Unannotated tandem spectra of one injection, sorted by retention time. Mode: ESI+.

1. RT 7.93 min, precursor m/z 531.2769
[87.036, 109]
[92.058, 79]
[105.072, 94]
[119.087, 999]
[120.088, 360]
[129.054, 185]
[133.069, 69]
[135.080, 154]
[136.084, 69]
[184.080, 87]
[217.052, 87]
[223.104, 74]
[234.083, 99]
[240.102, 89]
[241.006, 96]
[263.130, 71]
[324.277, 106]
[333.231, 71]
[398.854, 84]
[425.042, 69]
[426.319, 84]
[438.178, 112]
[455.488, 92]
[464.336, 71]
[464.829, 69]
[471.279, 84]
[482.378, 78]
[529.366, 79]

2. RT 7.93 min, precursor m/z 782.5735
[125.001, 179]
[139.058, 152]
[146.984, 179]
[156.108, 158]
[184.076, 999]
[184.110, 144]
[249.156, 131]
[250.163, 155]
[300.062, 136]
[305.078, 171]
[339.307, 166]
[390.314, 131]
[392.299, 150]
[553.261, 502]
[554.272, 198]
[555.260, 131]
[577.523, 331]
[599.512, 222]
[600.501, 136]
[601.528, 142]
[611.246, 134]
[612.255, 195]
[639.579, 144]
[702.736, 139]
[723.492, 427]
[724.514, 283]
[763.073, 163]
[782.572, 753]

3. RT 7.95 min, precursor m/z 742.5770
[124.999, 40]
[146.987, 42]
[184.074, 999]
[285.183, 53]
[289.823, 47]
[330.910, 46]
[416.238, 41]
[474.816, 58]
[478.334, 45]
[502.837, 56]
[534.523, 47]
[538.523, 77]
[553.253, 41]
[559.505, 47]
[599.518, 42]
[600.516, 59]
[603.533, 49]
[623.519, 56]
[644.753, 44]
[680.472, 50]
[683.502, 111]
[684.497, 54]
[684.516, 59]
[684.525, 104]
[709.564, 49]
[740.548, 42]
[740.591, 41]
[742.575, 261]

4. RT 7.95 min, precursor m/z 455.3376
[154.944, 86]
[221.155, 121]
[223.961, 124]
[267.264, 91]
[269.112, 90]
[287.955, 90]
[293.889, 82]
[294.316, 124]
[298.905, 88]
[304.908, 157]
[313.208, 111]
[321.203, 91]
[323.247, 111]
[329.062, 111]
[331.239, 115]
[337.217, 115]
[339.211, 86]
[343.189, 84]
[360.260, 115]
[377.866, 102]
[395.048, 99]
[395.772, 119]
[403.195, 110]
[404.306, 122]
[417.254, 84]
[428.867, 102]
[436.796, 111]
[455.340, 999]

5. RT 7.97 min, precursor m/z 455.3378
[111.114, 93]
[158.981, 93]
[162.945, 103]
[165.032, 83]
[181.028, 177]
[223.952, 88]
[256.896, 83]
[280.087, 78]
[282.905, 93]
[283.116, 115]
[295.198, 95]
[313.203, 83]
[313.281, 87]
[314.201, 108]
[316.176, 75]
[319.198, 73]
[321.214, 83]
[323.261, 88]
[327.180, 95]
[331.214, 227]
[334.169, 82]
[342.891, 102]
[343.245, 120]
[367.218, 100]
[378.706, 77]
[394.846, 97]
[423.333, 78]
[455.338, 999]

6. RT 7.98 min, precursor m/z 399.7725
[135.013, 241]
[137.061, 276]
[189.170, 315]
[242.123, 215]
[243.081, 245]
[249.160, 285]
[262.936, 276]
[270.148, 245]
[294.872, 219]
[295.193, 622]
[302.896, 219]
[303.073, 228]
[313.212, 364]
[314.212, 237]
[317.185, 219]
[318.868, 298]
[321.215, 272]
[331.216, 346]
[333.221, 237]
[339.222, 999]
[340.231, 456]
[345.253, 289]
[347.257, 237]
[359.271, 241]
[370.271, 219]
[381.779, 237]
[383.418, 223]
[387.776, 223]

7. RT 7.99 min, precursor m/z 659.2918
[166.054, 18]
[265.063, 16]
[283.257, 17]
[339.289, 17]
[357.154, 16]
[391.169, 17]
[393.238, 20]
[426.307, 12]
[478.783, 13]
[478.840, 15]
[498.940, 14]
[503.829, 17]
[515.280, 18]
[522.834, 15]
[542.784, 16]
[546.821, 19]
[556.276, 13]
[573.774, 12]
[589.174, 12]
[595.762, 21]
[603.873, 15]
[620.809, 12]
[640.334, 14]
[641.800, 21]
[642.259, 15]
[655.501, 20]
[656.765, 13]
[659.294, 999]

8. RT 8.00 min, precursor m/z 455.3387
[120.971, 566]
[154.941, 477]
[161.133, 416]
[164.986, 327]
[180.956, 371]
[185.075, 460]
[223.018, 354]
[267.274, 362]
[269.092, 672]
[300.159, 583]
[300.883, 416]
[301.146, 460]
[301.312, 398]
[301.854, 336]
[304.148, 495]
[313.210, 371]
[324.873, 345]
[331.217, 442]
[335.181, 362]
[338.208, 416]
[339.912, 424]
[363.084, 336]
[378.117, 416]
[390.929, 407]
[406.887, 336]
[410.993, 398]
[453.511, 389]
[455.340, 999]

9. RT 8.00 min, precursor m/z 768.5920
[104.107, 79]
[146.978, 74]
[184.077, 999]
[195.006, 83]
[341.315, 73]
[425.227, 77]
[450.680, 93]
[459.259, 79]
[506.360, 76]
[528.862, 81]
[537.520, 81]
[563.544, 152]
[564.564, 185]
[590.300, 79]
[627.543, 110]
[628.555, 80]
[638.325, 110]
[659.302, 252]
[685.835, 79]
[697.481, 80]
[707.527, 97]
[709.515, 323]
[710.521, 286]
[711.519, 181]
[745.267, 95]
[760.602, 92]
[766.561, 116]
[768.599, 267]

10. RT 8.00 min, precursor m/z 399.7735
[137.061, 129]
[147.119, 999]
[148.121, 275]
[153.133, 144]
[161.133, 218]
[189.165, 260]
[193.138, 141]
[197.975, 131]
[211.094, 133]
[264.269, 188]
[271.071, 137]
[295.203, 313]
[309.173, 139]
[313.206, 220]
[321.211, 281]
[331.222, 239]
[339.220, 540]
[340.225, 313]
[356.144, 232]
[356.249, 135]
[357.238, 129]
[358.242, 129]
[365.148, 617]
[366.135, 135]
[367.752, 154]
[373.268, 247]
[377.176, 131]
[392.990, 148]

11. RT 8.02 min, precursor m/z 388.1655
[131.086, 154]
[134.108, 135]
[147.118, 999]
[148.121, 298]
[150.036, 160]
[161.136, 146]
[162.138, 149]
[163.018, 149]
[190.169, 132]
[203.186, 180]
[263.171, 138]
[285.179, 160]
[310.178, 132]
[323.233, 166]
[331.225, 152]
[333.209, 154]
[344.127, 160]
[344.241, 168]
[345.215, 168]
[356.057, 163]
[356.143, 222]
[357.117, 196]
[359.871, 152]
[361.223, 166]
[365.147, 154]
[367.035, 219]
[369.215, 149]
[370.241, 177]

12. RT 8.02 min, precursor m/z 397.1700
[117.067, 79]
[119.089, 76]
[133.100, 79]
[147.118, 999]
[161.132, 161]
[162.138, 92]
[184.079, 115]
[189.165, 260]
[190.171, 92]
[243.073, 100]
[262.929, 85]
[277.170, 89]
[297.208, 81]
[308.904, 76]
[313.207, 134]
[321.217, 123]
[331.214, 150]
[338.135, 76]
[339.226, 104]
[347.153, 115]
[356.143, 401]
[365.119, 79]
[365.152, 392]
[365.245, 76]
[365.651, 87]
[367.660, 76]
[371.228, 85]
[374.145, 77]

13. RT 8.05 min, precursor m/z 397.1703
[147.119, 999]
[148.119, 358]
[189.163, 583]
[194.936, 450]
[198.978, 300]
[240.000, 439]
[295.197, 907]
[295.899, 294]
[313.207, 514]
[321.214, 653]
[331.213, 318]
[332.232, 294]
[339.225, 618]
[340.235, 653]
[347.130, 427]
[351.228, 589]
[365.154, 352]
[365.226, 335]
[367.656, 323]
[367.775, 312]
[368.153, 306]
[369.246, 427]
[371.247, 670]
[374.141, 416]
[379.779, 306]
[388.297, 312]
[388.772, 370]
[395.246, 312]

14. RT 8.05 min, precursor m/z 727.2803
[146.985, 213]
[164.994, 87]
[184.074, 171]
[187.152, 100]
[338.267, 88]
[339.311, 113]
[361.213, 90]
[363.309, 92]
[364.276, 112]
[376.853, 88]
[419.317, 88]
[454.843, 78]
[455.306, 95]
[460.852, 105]
[478.333, 151]
[523.466, 128]
[542.487, 83]
[545.458, 83]
[654.497, 85]
[659.293, 999]
[660.295, 425]
[661.292, 115]
[661.330, 93]
[665.716, 82]
[669.452, 183]
[702.299, 85]
[725.553, 105]
[727.275, 112]

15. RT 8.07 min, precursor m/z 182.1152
[101.951, 532]
[104.874, 467]
[114.950, 491]
[121.024, 549]
[121.105, 336]
[125.019, 516]
[140.965, 459]
[143.007, 270]
[144.001, 459]
[164.963, 360]
[166.000, 540]
[176.983, 999]

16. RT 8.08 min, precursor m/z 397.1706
[109.100, 656]
[147.118, 418]
[163.023, 440]
[184.070, 365]
[194.937, 395]
[203.070, 403]
[240.031, 418]
[259.958, 403]
[261.903, 380]
[264.137, 418]
[270.920, 492]
[279.162, 559]
[286.323, 447]
[291.142, 358]
[298.190, 365]
[321.211, 992]
[330.247, 410]
[331.098, 380]
[331.216, 999]
[331.895, 395]
[332.230, 365]
[339.224, 753]
[340.226, 581]
[366.227, 395]
[368.355, 388]
[371.256, 388]
[378.284, 373]
[395.285, 492]

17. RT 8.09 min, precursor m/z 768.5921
[120.984, 102]
[146.985, 114]
[164.006, 87]
[184.074, 999]
[185.079, 158]
[435.345, 118]
[450.303, 118]
[526.321, 94]
[529.801, 94]
[547.477, 89]
[563.538, 100]
[575.554, 89]
[577.547, 94]
[589.368, 109]
[598.685, 109]
[627.521, 107]
[627.550, 180]
[682.785, 89]
[707.516, 125]
[709.177, 92]
[709.519, 482]
[710.646, 94]
[711.564, 198]
[725.512, 94]
[727.462, 94]
[737.761, 91]
[760.585, 98]
[768.597, 673]

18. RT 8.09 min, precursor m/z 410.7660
[130.062, 252]
[137.021, 261]
[166.056, 234]
[184.079, 287]
[236.238, 221]
[257.937, 283]
[260.919, 300]
[272.959, 261]
[295.196, 376]
[298.296, 239]
[303.191, 252]
[306.899, 248]
[313.206, 544]
[321.214, 659]
[331.178, 230]
[332.225, 243]
[333.253, 248]
[337.212, 279]
[339.227, 270]
[343.199, 637]
[344.200, 999]
[363.224, 234]
[368.890, 225]
[372.177, 296]
[372.292, 300]
[381.274, 283]
[387.874, 283]
[401.171, 239]

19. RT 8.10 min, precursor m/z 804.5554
[98.069, 204]
[118.972, 196]
[146.986, 298]
[184.074, 999]
[226.958, 245]
[337.267, 207]
[385.273, 339]
[538.425, 196]
[565.230, 200]
[603.531, 196]
[605.547, 211]
[621.494, 230]
[621.548, 204]
[631.556, 207]
[645.769, 264]
[653.790, 211]
[659.609, 305]
[667.622, 196]
[733.664, 245]
[745.479, 509]
[746.480, 324]
[759.345, 219]
[769.629, 234]
[770.557, 204]
[782.600, 241]
[786.483, 189]
[801.655, 189]
[804.559, 652]

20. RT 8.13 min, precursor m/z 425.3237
[91.055, 546]
[130.026, 527]
[162.945, 999]
[163.026, 611]
[176.968, 555]
[180.959, 721]
[184.075, 611]
[198.974, 620]
[202.920, 564]
[243.124, 657]
[264.264, 842]
[295.198, 629]
[307.227, 684]
[314.214, 537]
[321.223, 712]
[325.247, 759]
[327.216, 546]
[334.777, 592]
[339.219, 583]
[340.232, 666]
[343.248, 897]
[347.131, 537]
[358.239, 546]
[359.075, 574]
[360.861, 546]
[374.392, 564]
[399.280, 749]
[416.807, 527]

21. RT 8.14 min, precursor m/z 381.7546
[165.165, 278]
[166.087, 443]
[175.038, 474]
[219.216, 556]
[224.110, 556]
[235.132, 453]
[262.925, 474]
[263.048, 309]
[267.033, 639]
[272.926, 536]
[284.867, 350]
[294.907, 206]
[295.153, 618]
[295.194, 639]
[296.872, 319]
[310.911, 525]
[311.912, 628]
[312.910, 598]
[313.186, 412]
[313.213, 793]
[313.891, 412]
[315.267, 463]
[331.223, 886]
[332.214, 999]
[333.231, 577]
[344.189, 566]
[354.879, 402]
[363.209, 278]

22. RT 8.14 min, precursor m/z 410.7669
[208.937, 170]
[237.111, 203]
[264.273, 170]
[267.163, 246]
[275.107, 173]
[283.270, 203]
[295.192, 233]
[303.180, 323]
[313.210, 233]
[315.214, 316]
[321.205, 323]
[328.828, 166]
[339.223, 313]
[340.220, 213]
[341.897, 180]
[343.145, 186]
[343.199, 999]
[344.195, 779]
[348.196, 193]
[352.872, 173]
[354.875, 183]
[359.268, 166]
[361.213, 629]
[362.211, 196]
[362.872, 233]
[371.166, 180]
[371.225, 200]
[392.788, 206]

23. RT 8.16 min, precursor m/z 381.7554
[90.979, 327]
[111.116, 387]
[158.966, 392]
[171.989, 339]
[184.080, 410]
[250.175, 321]
[262.928, 274]
[263.174, 327]
[267.160, 274]
[278.895, 410]
[283.917, 268]
[295.198, 600]
[296.198, 613]
[297.205, 297]
[313.208, 999]
[314.884, 285]
[331.220, 898]
[332.229, 345]
[333.209, 268]
[333.260, 297]
[334.231, 297]
[335.221, 333]
[335.261, 327]
[344.851, 268]
[346.834, 339]
[360.251, 333]
[364.162, 303]
[379.267, 285]

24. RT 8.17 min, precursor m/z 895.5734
[214.194, 69]
[219.133, 71]
[288.919, 68]
[347.186, 78]
[365.306, 68]
[369.204, 81]
[419.191, 97]
[421.243, 97]
[437.189, 83]
[553.262, 999]
[554.265, 631]
[554.350, 72]
[555.260, 130]
[569.226, 78]
[691.136, 68]
[723.515, 80]
[725.707, 78]
[730.518, 69]
[739.405, 80]
[740.483, 68]
[742.048, 85]
[757.399, 74]
[781.251, 74]
[782.573, 87]
[783.572, 71]
[805.579, 68]
[832.582, 77]
[853.634, 92]

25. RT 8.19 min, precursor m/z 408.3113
[95.030, 482]
[111.107, 508]
[122.055, 491]
[137.072, 508]
[152.169, 482]
[163.024, 542]
[166.067, 680]
[178.129, 534]
[184.073, 921]
[184.137, 586]
[192.135, 439]
[203.013, 448]
[206.104, 491]
[206.150, 474]
[221.185, 456]
[222.193, 413]
[231.079, 439]
[242.913, 431]
[250.178, 999]
[251.180, 465]
[262.251, 465]
[264.271, 887]
[266.186, 422]
[313.210, 792]
[315.244, 456]
[343.193, 672]
[356.267, 456]
[405.415, 465]

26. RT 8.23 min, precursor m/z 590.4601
[104.109, 654]
[105.112, 322]
[105.904, 229]
[146.983, 202]
[184.073, 372]
[200.993, 211]
[295.194, 233]
[296.200, 229]
[301.211, 246]
[308.911, 202]
[313.205, 251]
[330.186, 237]
[339.223, 215]
[379.977, 215]
[397.175, 242]
[408.318, 269]
[411.881, 211]
[425.309, 202]
[427.331, 197]
[450.294, 233]
[478.335, 457]
[503.418, 197]
[511.195, 215]
[529.371, 314]
[531.387, 242]
[553.182, 211]
[571.883, 260]
[590.458, 999]

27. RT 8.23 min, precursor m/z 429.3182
[97.106, 309]
[103.040, 264]
[116.058, 260]
[120.080, 292]
[121.107, 219]
[143.093, 223]
[144.008, 231]
[158.962, 325]
[166.092, 252]
[198.976, 268]
[222.015, 211]
[224.110, 248]
[246.915, 219]
[260.138, 215]
[268.298, 617]
[295.204, 276]
[303.194, 260]
[314.085, 260]
[318.285, 215]
[326.294, 999]
[327.305, 211]
[328.289, 426]
[358.239, 244]
[371.241, 235]
[372.235, 215]
[372.888, 248]
[419.274, 309]
[427.337, 349]

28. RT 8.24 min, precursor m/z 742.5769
[109.102, 48]
[146.986, 70]
[165.012, 43]
[184.075, 999]
[185.078, 54]
[381.301, 712]
[382.307, 222]
[386.196, 45]
[399.777, 44]
[402.947, 44]
[413.271, 40]
[683.507, 195]
[685.527, 69]
[729.518, 57]
[729.536, 48]
[740.559, 42]
[742.574, 76]

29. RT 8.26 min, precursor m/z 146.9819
[105.955, 999]
[120.082, 477]
[121.965, 513]
[123.965, 441]
[124.017, 504]
[124.972, 423]
[131.001, 648]
[132.074, 297]
[133.076, 495]
[133.961, 486]
[135.100, 315]

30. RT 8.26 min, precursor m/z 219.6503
[95.086, 165]
[98.975, 355]
[107.083, 187]
[108.026, 171]
[109.102, 140]
[112.990, 196]
[115.037, 134]
[121.105, 159]
[127.045, 187]
[131.002, 999]
[133.000, 149]
[149.013, 423]
[152.083, 109]
[155.053, 177]
[155.120, 53]
[161.070, 165]
[167.023, 174]
[167.068, 62]
[207.091, 134]

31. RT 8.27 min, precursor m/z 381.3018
[95.085, 216]
[112.029, 999]
[113.031, 234]
[115.022, 179]
[116.030, 256]
[126.051, 263]
[131.004, 487]
[135.000, 209]
[149.012, 538]
[151.018, 230]
[191.025, 198]
[197.088, 194]
[198.053, 216]
[223.049, 768]
[223.095, 176]
[225.056, 227]
[259.121, 187]
[265.176, 201]
[278.909, 190]
[313.225, 190]
[321.211, 205]
[323.225, 307]
[324.233, 238]
[341.240, 699]
[342.231, 187]
[342.254, 241]
[359.253, 516]
[360.248, 223]

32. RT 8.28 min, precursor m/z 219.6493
[95.085, 157]
[98.979, 166]
[112.993, 188]
[116.983, 132]
[122.075, 109]
[124.124, 98]
[126.040, 104]
[131.002, 999]
[133.034, 138]
[134.995, 135]
[149.012, 780]
[149.116, 138]
[150.012, 208]
[152.963, 140]
[153.005, 149]
[162.128, 112]
[167.016, 129]
[167.043, 191]
[168.027, 129]
[189.044, 101]
[194.954, 118]
[195.126, 79]
[209.081, 163]

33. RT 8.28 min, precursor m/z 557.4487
[135.106, 123]
[146.992, 103]
[216.926, 127]
[220.936, 103]
[245.163, 171]
[275.090, 127]
[293.224, 108]
[309.166, 140]
[353.156, 125]
[358.250, 121]
[366.154, 138]
[375.752, 134]
[376.223, 116]
[376.891, 121]
[378.293, 999]
[378.795, 766]
[379.292, 143]
[379.790, 143]
[380.897, 121]
[381.298, 110]
[435.233, 112]
[460.264, 119]
[506.396, 145]
[509.277, 112]
[519.172, 112]
[537.170, 127]
[542.371, 182]
[549.435, 125]

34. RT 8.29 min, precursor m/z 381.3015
[94.011, 335]
[98.978, 341]
[111.910, 366]
[131.000, 999]
[145.018, 403]
[157.017, 366]
[167.017, 348]
[169.011, 379]
[189.006, 379]
[210.081, 348]
[211.019, 379]
[234.108, 403]
[273.143, 416]
[287.162, 379]
[313.208, 422]
[321.228, 540]
[322.206, 341]
[323.220, 832]
[323.895, 385]
[331.219, 596]
[339.219, 894]
[340.225, 652]
[341.240, 919]
[342.249, 484]
[357.361, 372]
[358.233, 403]
[359.252, 658]
[377.260, 502]

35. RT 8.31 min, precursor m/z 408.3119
[125.101, 83]
[125.984, 86]
[135.004, 84]
[150.090, 119]
[152.071, 103]
[157.022, 104]
[162.957, 82]
[178.119, 117]
[181.031, 103]
[184.075, 126]
[250.179, 159]
[251.187, 94]
[259.125, 82]
[264.274, 87]
[313.205, 149]
[321.213, 514]
[322.221, 153]
[323.240, 87]
[331.217, 156]
[339.223, 999]
[340.222, 230]
[341.227, 117]
[343.200, 208]
[350.200, 83]
[357.233, 341]
[358.226, 87]
[361.216, 86]
[362.204, 83]

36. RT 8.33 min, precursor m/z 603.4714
[223.161, 244]
[247.100, 240]
[262.922, 240]
[264.127, 196]
[319.227, 205]
[321.210, 541]
[321.253, 231]
[321.707, 292]
[322.235, 222]
[325.207, 205]
[330.903, 222]
[334.154, 205]
[335.217, 201]
[339.221, 999]
[341.231, 236]
[344.193, 275]
[357.238, 428]
[362.208, 227]
[381.289, 218]
[403.242, 231]
[425.822, 314]
[432.336, 262]
[469.320, 196]
[476.317, 201]
[478.344, 209]
[490.371, 201]
[506.374, 266]
[538.240, 244]

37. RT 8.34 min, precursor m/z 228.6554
[110.971, 201]
[112.992, 487]
[115.003, 529]
[123.110, 462]
[125.097, 487]
[131.003, 999]
[131.029, 176]
[133.039, 504]
[134.944, 369]
[149.013, 881]
[151.013, 269]
[167.022, 411]
[185.205, 218]
[209.110, 479]

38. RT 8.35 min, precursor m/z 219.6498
[95.083, 139]
[98.975, 523]
[100.991, 312]
[105.074, 195]
[109.100, 129]
[112.992, 501]
[115.989, 107]
[131.003, 999]
[131.061, 54]
[132.006, 145]
[132.997, 135]
[133.035, 176]
[134.990, 132]
[137.047, 79]
[138.060, 139]
[149.012, 425]
[149.917, 72]
[153.005, 180]
[156.048, 186]
[161.098, 356]
[167.025, 104]
[181.039, 214]

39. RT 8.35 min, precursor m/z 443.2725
[112.989, 106]
[131.003, 101]
[137.017, 69]
[177.010, 121]
[179.047, 61]
[238.261, 63]
[243.133, 71]
[243.164, 71]
[257.152, 63]
[267.267, 61]
[303.194, 74]
[323.228, 651]
[324.230, 288]
[325.237, 101]
[341.238, 999]
[342.244, 271]
[344.237, 69]
[352.293, 62]
[355.258, 63]
[359.251, 884]
[360.256, 213]
[361.263, 67]
[363.245, 63]
[368.260, 86]
[377.261, 118]
[381.297, 62]
[399.288, 69]
[441.325, 62]

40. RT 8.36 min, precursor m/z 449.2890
[90.979, 223]
[107.966, 191]
[112.991, 240]
[137.020, 203]
[193.088, 313]
[221.028, 244]
[236.125, 276]
[245.124, 191]
[280.964, 227]
[323.222, 240]
[324.228, 215]
[327.227, 313]
[329.243, 309]
[331.250, 191]
[345.227, 195]
[351.072, 191]
[359.254, 280]
[360.245, 235]
[361.289, 227]
[368.183, 199]
[377.088, 240]
[381.300, 999]
[381.348, 268]
[382.303, 487]
[385.291, 240]
[431.273, 223]
[447.267, 199]
[447.300, 252]

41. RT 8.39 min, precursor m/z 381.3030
[99.980, 247]
[109.102, 168]
[112.029, 427]
[112.988, 217]
[113.035, 258]
[123.042, 195]
[131.002, 999]
[132.997, 243]
[149.014, 217]
[167.027, 176]
[189.162, 221]
[223.054, 763]
[226.057, 228]
[227.042, 206]
[260.183, 228]
[280.134, 210]
[323.229, 483]
[324.237, 374]
[327.224, 198]
[341.240, 778]
[341.297, 206]
[342.237, 404]
[343.251, 225]
[344.400, 172]
[345.239, 172]
[359.251, 629]
[360.260, 363]
[381.298, 348]

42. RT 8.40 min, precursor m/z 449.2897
[90.973, 111]
[104.993, 152]
[123.037, 118]
[137.021, 101]
[164.978, 140]
[169.083, 161]
[181.157, 116]
[247.128, 99]
[269.275, 120]
[281.097, 91]
[321.235, 111]
[324.217, 91]
[329.244, 303]
[330.244, 113]
[341.238, 214]
[342.393, 94]
[345.250, 154]
[349.248, 94]
[359.249, 130]
[381.302, 999]
[382.308, 236]
[389.243, 108]
[391.204, 147]
[393.226, 101]
[393.286, 89]
[403.298, 118]
[441.237, 132]
[447.292, 113]

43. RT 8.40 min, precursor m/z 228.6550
[95.086, 135]
[98.976, 294]
[111.114, 306]
[112.992, 368]
[128.048, 454]
[131.002, 999]
[133.032, 251]
[147.991, 368]
[149.013, 570]
[151.049, 337]
[160.195, 190]
[184.099, 319]

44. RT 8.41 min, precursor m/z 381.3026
[109.102, 251]
[113.029, 295]
[117.160, 211]
[128.955, 220]
[131.002, 211]
[132.006, 220]
[136.935, 211]
[137.019, 202]
[149.019, 194]
[150.013, 286]
[156.999, 198]
[163.023, 224]
[163.074, 295]
[165.160, 194]
[323.224, 524]
[324.227, 216]
[324.251, 229]
[324.400, 251]
[325.225, 202]
[327.238, 216]
[328.250, 198]
[339.351, 224]
[341.243, 779]
[342.238, 999]
[345.230, 207]
[359.252, 453]
[359.690, 224]
[378.264, 216]

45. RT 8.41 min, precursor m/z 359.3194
[91.072, 261]
[95.087, 789]
[97.100, 243]
[109.101, 999]
[110.106, 341]
[111.117, 182]
[113.139, 191]
[123.116, 439]
[126.138, 224]
[127.144, 247]
[137.131, 285]
[141.171, 294]
[153.069, 219]
[163.153, 238]
[177.029, 196]
[206.201, 219]
[215.200, 238]
[224.936, 261]
[249.266, 173]
[264.936, 191]
[285.280, 187]
[294.104, 275]
[301.173, 187]
[321.221, 257]
[322.217, 266]
[323.233, 205]
[341.249, 196]
[341.303, 238]

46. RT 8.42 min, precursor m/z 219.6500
[95.024, 166]
[98.973, 404]
[100.993, 180]
[109.102, 228]
[112.991, 218]
[113.991, 142]
[116.985, 111]
[131.004, 999]
[132.008, 156]
[132.999, 200]
[134.097, 162]
[134.946, 142]
[149.010, 321]
[149.033, 69]
[153.013, 176]
[155.184, 121]
[156.118, 173]
[167.032, 104]
[177.978, 166]
[183.980, 156]

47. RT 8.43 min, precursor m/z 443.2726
[95.086, 251]
[107.970, 113]
[137.026, 95]
[137.133, 101]
[155.033, 113]
[172.114, 97]
[177.005, 263]
[180.961, 152]
[211.096, 160]
[219.097, 134]
[243.143, 103]
[258.046, 105]
[293.180, 156]
[323.230, 735]
[324.225, 97]
[326.280, 134]
[341.183, 93]
[341.239, 999]
[342.247, 191]
[344.259, 107]
[345.242, 107]
[359.251, 754]
[360.253, 162]
[364.272, 111]
[367.256, 97]
[373.282, 122]
[382.248, 99]
[413.207, 95]

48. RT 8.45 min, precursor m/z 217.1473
[95.084, 509]
[98.976, 859]
[109.102, 400]
[111.120, 559]
[112.995, 619]
[123.121, 589]
[130.999, 999]
[202.151, 509]

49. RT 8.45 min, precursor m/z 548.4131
[98.984, 236]
[155.012, 318]
[162.942, 340]
[165.087, 521]
[179.188, 472]
[230.928, 335]
[262.174, 318]
[262.925, 241]
[279.195, 357]
[339.224, 428]
[341.249, 241]
[343.204, 280]
[373.795, 241]
[376.396, 999]
[377.395, 571]
[378.411, 307]
[385.221, 335]
[392.871, 302]
[394.403, 873]
[417.860, 252]
[419.305, 274]
[428.859, 373]
[459.225, 252]
[465.353, 280]
[482.802, 241]
[490.375, 247]
[491.400, 263]
[537.802, 296]

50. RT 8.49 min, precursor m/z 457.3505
[95.085, 150]
[99.118, 135]
[117.052, 145]
[135.002, 140]
[140.107, 487]
[141.109, 135]
[143.086, 168]
[172.082, 298]
[186.111, 137]
[186.130, 137]
[201.123, 137]
[240.269, 132]
[266.906, 163]
[298.159, 129]
[298.259, 999]
[298.298, 158]
[299.268, 230]
[301.260, 207]
[321.214, 132]
[326.247, 179]
[329.214, 140]
[339.232, 135]
[354.345, 135]
[366.311, 171]
[375.224, 173]
[400.314, 132]
[411.336, 158]
[440.321, 228]

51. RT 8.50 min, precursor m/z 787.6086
[184.075, 999]
[185.079, 141]
[352.283, 54]
[605.555, 67]
[784.578, 78]
[787.619, 57]

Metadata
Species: Homo sapiens
Mass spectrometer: maXis
Study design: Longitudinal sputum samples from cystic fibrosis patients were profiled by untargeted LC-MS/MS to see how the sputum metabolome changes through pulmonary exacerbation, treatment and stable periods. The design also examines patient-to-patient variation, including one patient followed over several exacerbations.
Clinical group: cystic fibrosis
Extract: ethyl acetate then methanol
Method: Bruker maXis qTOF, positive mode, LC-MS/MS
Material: sputum
Data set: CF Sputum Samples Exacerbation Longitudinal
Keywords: cystic fibrosis, sputum
MassIVE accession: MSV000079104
